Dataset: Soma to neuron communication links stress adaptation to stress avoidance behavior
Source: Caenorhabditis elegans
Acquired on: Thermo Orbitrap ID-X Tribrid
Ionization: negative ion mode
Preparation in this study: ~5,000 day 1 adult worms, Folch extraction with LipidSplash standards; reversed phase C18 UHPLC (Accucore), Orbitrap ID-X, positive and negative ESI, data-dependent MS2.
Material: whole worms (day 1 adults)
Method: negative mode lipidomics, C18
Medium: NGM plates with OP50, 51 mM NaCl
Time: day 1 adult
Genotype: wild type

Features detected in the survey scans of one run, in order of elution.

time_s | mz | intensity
42 | 277.108 | 9.1e4
42 | 409.163 | 8.3e4
42 | 353.137 | 7.2e4
42 | 298.943 | 6.3e4
42 | 379.153 | 5.5e4
42 | 397.163 | 5.2e4
42 | 301.144 | 5.1e4
42 | 265.108 | 4.9e4
42 | 251.092 | 4.6e4
44 | 356.103 | 1.6e5
44 | 296.082 | 1.5e5
44 | 255.135 | 9.2e4
44 | 401.130 | 8.6e4
44 | 332.143 | 4.6e4
45 | 333.149 | 1.6e5
45 | 303.085 | 1.4e5
45 | 338.124 | 1.4e5
45 | 256.155 | 1.2e5
45 | 278.103 | 1.0e5
45 | 295.119 | 9.6e4
47 | 351.203 | 3.1e5
47 | 297.134 | 2.6e5
47 | 414.213 | 1.8e5
47 | 307.011 | 1.3e5
47 | 282.171 | 1.2e5
47 | 309.134 | 6.1e4
47 | 254.140 | 5.8e4
47 | 293.103 | 4.9e4
48 | 281.139 | 1.2e5
48 | 297.171 | 1.1e5
48 | 314.234 | 1.1e5
48 | 625.429 | 6.6e4
48 | 616.407 | 6.1e4
48 | 316.213 | 5.8e4
48 | 319.155 | 5.6e4
48 | 602.392 | 5.2e4
50 | 271.191 | 3.5e5
50 | 279.124 | 3.2e5
50 | 263.129 | 2.8e5
50 | 274.181 | 2.6e5
50 | 397.157 | 2.5e5
50 | 331.213 | 2.4e5
50 | 256.192 | 2.2e5
50 | 255.160 | 1.5e5
50 | 253.108 | 1.2e5
50 | 302.985 | 1.1e5
50 | 251.129 | 9.8e4
50 | 639.445 | 9.7e4
50 | 399.153 | 9.4e4
50 | 295.155 | 7.8e4
50 | 673.429 | 7.7e4
50 | 659.413 | 6.2e4
50 | 340.213 | 5.9e4
50 | 337.166 | 5.2e4
50 | 268.192 | 4.6e4
51 | 253.144 | 3.1e5
51 | 424.176 | 2.5e5
51 | 288.197 | 1.8e5
51 | 267.160 | 1.5e5
51 | 289.166 | 1.0e5
51 | 353.013 | 9.0e4
51 | 259.087 | 7.8e4
51 | 284.974 | 5.7e4
51 | 305.197 | 5.0e4
51 | 381.192 | 4.7e4
51 | 707.414 | 4.5e4
53 | 251.077 | 1.5e5
53 | 257.176 | 1.2e5
53 | 265.144 | 1.1e5
53 | 339.217 | 7.7e4
53 | 413.254 | 7.2e4
53 | 280.119 | 5.0e4
53 | 276.197 | 4.6e4
54 | 317.000 | 1.4e5
54 | 271.155 | 1.2e5
54 | 282.098 | 1.2e5
54 | 385.259 | 1.1e5
54 | 375.239 | 8.7e4
54 | 285.029 | 6.5e4
54 | 307.155 | 4.6e4
56 | 311.081 | 2.5e5
56 | 826.543 | 2.2e5
56 | 347.057 | 1.6e5
56 | 374.076 | 1.1e5
56 | 359.244 | 9.5e4
56 | 506.252 | 7.1e4
56 | 457.138 | 6.7e4
56 | 290.140 | 6.1e4
56 | 362.172 | 5.8e4
56 | 301.093 | 4.7e4
57 | 323.186 | 8.2e4
57 | 439.999 | 8.0e4
57 | 250.156 | 7.9e4
57 | 425.073 | 4.7e4
57 | 455.301 | 4.4e4
59 | 377.003 | 3.2e5
59 | 297.047 | 1.1e5
59 | 282.207 | 5.3e4
59 | 412.980 | 4.6e4
59 | 513.212 | 4.6e4
